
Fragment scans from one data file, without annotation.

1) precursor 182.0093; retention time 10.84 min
135.0137 1
166.9858 20
182.0092 100
